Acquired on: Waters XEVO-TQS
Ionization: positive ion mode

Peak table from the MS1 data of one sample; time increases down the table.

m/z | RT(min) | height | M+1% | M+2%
222.436 | 3.52 | 4.0e6 | - | -
270.397 | 3.52 | 3.9e6 | - | -
184.463 | 3.52 | 3.9e6 | - | -
336.732 | 3.52 | 3.8e6 | - | -
60.610 | 3.52 | 3.8e6 | - | -
163.459 | 3.52 | 3.7e6 | - | -
129.199 | 3.52 | 3.6e6 | - | -
240.173 | 3.52 | 3.4e6 | - | -
58.305 | 3.52 | 3.2e6 | - | -
240.429 | 3.52 | 3.2e6 | - | -
240.558 | 3.52 | 3.1e6 | - | -
125.164 | 3.52 | 2.9e6 | - | -
83.281 | 3.52 | 2.7e6 | - | -
164.548 | 3.52 | 2.6e6 | - | -
268.476 | 3.52 | 2.5e6 | - | -
83.345 | 3.52 | 2.4e6 | - | -
142.583 | 3.52 | 2.0e6 | - | -
58.625 | 3.55 | 2.4e7 | - | -
59.778 | 3.55 | 2.1e7 | - | -
179.532 | 3.55 | 1.4e7 | - | -
58.497 | 3.55 | 1.3e7 | - | -
181.518 | 3.55 | 1.2e7 | - | -
60.418 | 3.55 | 9.0e6 | - | -
55.743 | 3.55 | 7.9e6 | - | -
56.319 | 3.55 | 7.6e6 | - | -
55.999 | 3.55 | 7.5e6 | - | -
180.365 | 3.55 | 6.8e6 | - | -
144.312 | 3.55 | 6.2e6 | - | -
164.356 | 3.55 | 5.2e6 | - | -
179.725 | 3.55 | 5.1e6 | - | -
179.789 | 3.55 | 5.0e6 | - | -
222.052 | 3.55 | 4.4e6 | - | -
162.499 | 3.55 | 3.9e6 | - | -
144.120 | 3.55 | 3.8e6 | - | -
221.860 | 3.55 | 3.6e6 | - | -
60.546 | 3.55 | 3.4e6 | - | -
173.641 | 3.55 | 3.3e6 | - | -
157.952 | 3.55 | 3.2e6 | - | -
221.732 | 3.55 | 3.2e6 | - | -
61.315 | 3.55 | 3.1e6 | - | -
82.833 | 3.55 | 3.1e6 | - | -
58.240 | 3.55 | 2.8e6 | - | -
157.888 | 3.55 | 2.8e6 | - | -
337.564 | 3.55 | 2.8e6 | - | -
280.514 | 3.55 | 2.6e6 | - | -
125.292 | 3.55 | 2.5e6 | - | -
188.177 | 3.55 | 2.3e6 | - | -
199.448 | 3.59 | 4.6e6 | - | -
138.548 | 3.59 | 4.1e6 | - | -
337.436 | 3.59 | 3.9e6 | - | -
198.551 | 3.59 | 3.2e6 | - | -
129.135 | 3.59 | 2.9e6 | - | -
196.950 | 3.59 | 2.6e6 | - | -
166.917 | 3.59 | 2.3e6 | - | -
197.142 | 3.59 | 2.2e6 | - | -
188.241 | 3.62 | 3.5e6 | - | -
187.921 | 3.62 | 2.2e6 | - | -
139.765 | 3.65 | 9.5e6 | - | -
139.829 | 3.65 | 9.0e6 | - | -
139.701 | 3.65 | 8.1e6 | - | -
139.637 | 3.65 | 7.7e6 | - | -
139.957 | 3.65 | 7.6e6 | - | -
139.573 | 3.65 | 7.1e6 | - | -
140.405 | 3.65 | 2.8e6 | - | -
452.876 | 3.69 | 2.3e6 | - | -
336.604 | 3.69 | 2.1e6 | - | -
280.065 | 3.69 | 2.0e6 | - | -
199.832 | 3.72 | 2.6e6 | - | -
452.812 | 3.72 | 2.3e6 | - | -
172.680 | 3.76 | 5.6e6 | - | -
284.868 | 3.76 | 2.3e6 | - | -
188.049 | 3.79 | 3.2e6 | - | -
129.263 | 3.79 | 3.0e6 | - | -
180.749 | 3.82 | 3.0e7 | - | -
60.226 | 3.82 | 2.1e7 | - | -
60.354 | 3.82 | 1.9e7 | - | -
145.465 | 3.82 | 1.6e7 | - | -
59.457 | 3.82 | 1.2e7 | - | -
60.418 | 3.82 | 9.8e6 | - | -
145.529 | 3.82 | 7.1e6 | - | -
55.679 | 3.82 | 7.1e6 | - | -
55.743 | 3.82 | 6.8e6 | - | -
147.514 | 3.82 | 5.6e6 | - | -
60.738 | 3.82 | 5.0e6 | - | -
221.988 | 3.82 | 4.9e6 | - | -
162.499 | 3.82 | 4.0e6 | - | -
61.058 | 3.82 | 3.9e6 | - | -
162.563 | 3.82 | 3.0e6 | - | -
125.228 | 3.82 | 2.5e6 | - | -
453.709 | 3.82 | 2.5e6 | - | -
280.386 | 3.82 | 2.4e6 | - | -
174.345 | 3.82 | 2.1e6 | - | -
59.073 | 3.86 | 4.0e7 | - | -
59.201 | 3.86 | 3.9e7 | - | -
58.881 | 3.86 | 3.9e7 | - | -
59.265 | 3.86 | 3.2e7 | - | -
59.329 | 3.86 | 3.2e7 | - | -
145.400 | 3.86 | 2.6e7 | - | -
60.162 | 3.86 | 2.5e7 | - | -
60.290 | 3.86 | 2.5e7 | - | -
58.561 | 3.86 | 2.0e7 | - | -
59.521 | 3.86 | 1.6e7 | - | -
181.518 | 3.86 | 1.3e7 | - | -
56.191 | 3.86 | 8.6e6 | - | -
56.063 | 3.86 | 7.1e6 | - | -
139.253 | 3.86 | 5.5e6 | - | -
198.679 | 3.86 | 4.4e6 | - | -
128.558 | 3.86 | 4.3e6 | - | -
143.479 | 3.86 | 3.9e6 | - | -
221.860 | 3.86 | 3.8e6 | - | -
188.946 | 3.86 | 3.6e6 | - | -
221.540 | 3.86 | 3.5e6 | - | -
61.186 | 3.86 | 3.3e6 | - | -
143.543 | 3.86 | 3.0e6 | - | -
177.931 | 3.86 | 2.7e6 | - | -
177.996 | 3.86 | 2.6e6 | - | -
188.497 | 3.86 | 2.5e6 | - | -
227.623 | 3.86 | 2.5e6 | - | -
233.386 | 3.86 | 2.4e6 | - | -
129.967 | 3.86 | 2.4e6 | - | -
197.206 | 3.86 | 2.4e6 | - | -
82.705 | 3.86 | 2.3e6 | - | -
285.508 | 3.86 | 2.1e6 | - | -
158.016 | 3.86 | 2.1e6 | - | -
149.563 | 3.86 | 2.1e6 | - | -
128.750 | 3.86 | 1.8e6 | - | -
59.009 | 3.89 | 3.6e7 | - | -
58.689 | 3.89 | 3.0e7 | - | -
59.842 | 3.89 | 2.5e7 | - | -
59.393 | 3.89 | 2.4e7 | - | -
179.532 | 3.89 | 1.8e7 | - | -
181.582 | 3.89 | 1.1e7 | - | -
56.127 | 3.89 | 8.0e6 | - | -
147.450 | 3.89 | 7.4e6 | - | -
58.369 | 3.89 | 4.5e6 | - | -
55.487 | 3.89 | 3.8e6 | - | -
164.420 | 3.89 | 3.5e6 | - | -
189.010 | 3.89 | 3.0e6 | - | -
60.482 | 3.89 | 3.0e6 | - | -
61.315 | 3.89 | 2.7e6 | - | -
184.527 | 3.89 | 2.7e6 | - | -
82.833 | 3.89 | 2.7e6 | - | -
453.837 | 3.89 | 2.7e6 | - | -
125.292 | 3.89 | 2.0e6 | - | -
173.769 | 3.89 | 1.9e6 | - | -
58.817 | 3.93 | 3.9e7 | - | -
58.945 | 3.93 | 3.7e7 | - | -
58.753 | 3.93 | 3.7e7 | - | -
59.137 | 3.93 | 3.6e7 | - | -
181.389 | 3.93 | 2.8e7 | - | -
60.098 | 3.93 | 2.8e7 | - | -
59.970 | 3.93 | 2.7e7 | - | -
60.034 | 3.93 | 2.6e7 | - | -
58.625 | 3.93 | 2.5e7 | - | -
59.713 | 3.93 | 2.4e7 | - | -
181.453 | 3.93 | 2.4e7 | - | -
59.778 | 3.93 | 2.3e7 | - | -
59.649 | 3.93 | 2.1e7 | - | -
59.585 | 3.93 | 1.7e7 | - | -
179.596 | 3.93 | 1.4e7 | - | -
58.497 | 3.93 | 1.3e7 | - | -
58.433 | 3.93 | 8.2e6 | - | -
55.999 | 3.93 | 7.8e6 | - | -
55.807 | 3.93 | 7.6e6 | - | -
55.871 | 3.93 | 7.2e6 | - | -
56.255 | 3.93 | 7.2e6 | - | -
180.173 | 3.93 | 6.7e6 | - | -
180.045 | 3.93 | 6.4e6 | - | -
144.312 | 3.93 | 6.2e6 | - | -
55.551 | 3.93 | 5.7e6 | - | -
179.853 | 3.93 | 5.6e6 | - | -
222.180 | 3.93 | 5.1e6 | - | -
221.796 | 3.93 | 4.7e6 | - | -
221.924 | 3.93 | 4.6e6 | - | -
222.308 | 3.93 | 4.5e6 | - | -
178.252 | 3.93 | 3.4e6 | - | -
110.691 | 3.93 | 3.4e6 | - | -
189.074 | 3.93 | 3.3e6 | - | -
188.177 | 3.93 | 3.2e6 | - | -
164.484 | 3.93 | 2.8e6 | - | -
222.500 | 3.93 | 2.6e6 | - | -
111.460 | 3.93 | 2.6e6 | - | -
285.444 | 3.93 | 2.5e6 | - | -
189.330 | 3.93 | 2.5e6 | - | -
158.208 | 3.93 | 2.3e6 | - | -
129.327 | 3.93 | 2.0e6 | - | -
179.660 | 3.96 | 6.8e6 | - | -
60.674 | 3.96 | 3.1e6 | - | -
182.414 | 3.96 | 3.1e6 | - | -
138.612 | 3.96 | 3.0e6 | - | -
188.113 | 3.96 | 2.6e6 | - | -
198.551 | 3.96 | 2.5e6 | - | -
336.860 | 3.99 | 4.4e6 | - | -
285.124 | 3.99 | 2.8e6 | - | -
140.405 | 3.99 | 2.5e6 | - | -
140.149 | 4.03 | 1.1e7 | - | -
139.701 | 4.03 | 9.4e6 | - | -
139.765 | 4.03 | 8.9e6 | - | -
139.957 | 4.03 | 7.8e6 | - | -
139.573 | 4.03 | 7.0e6 | - | -
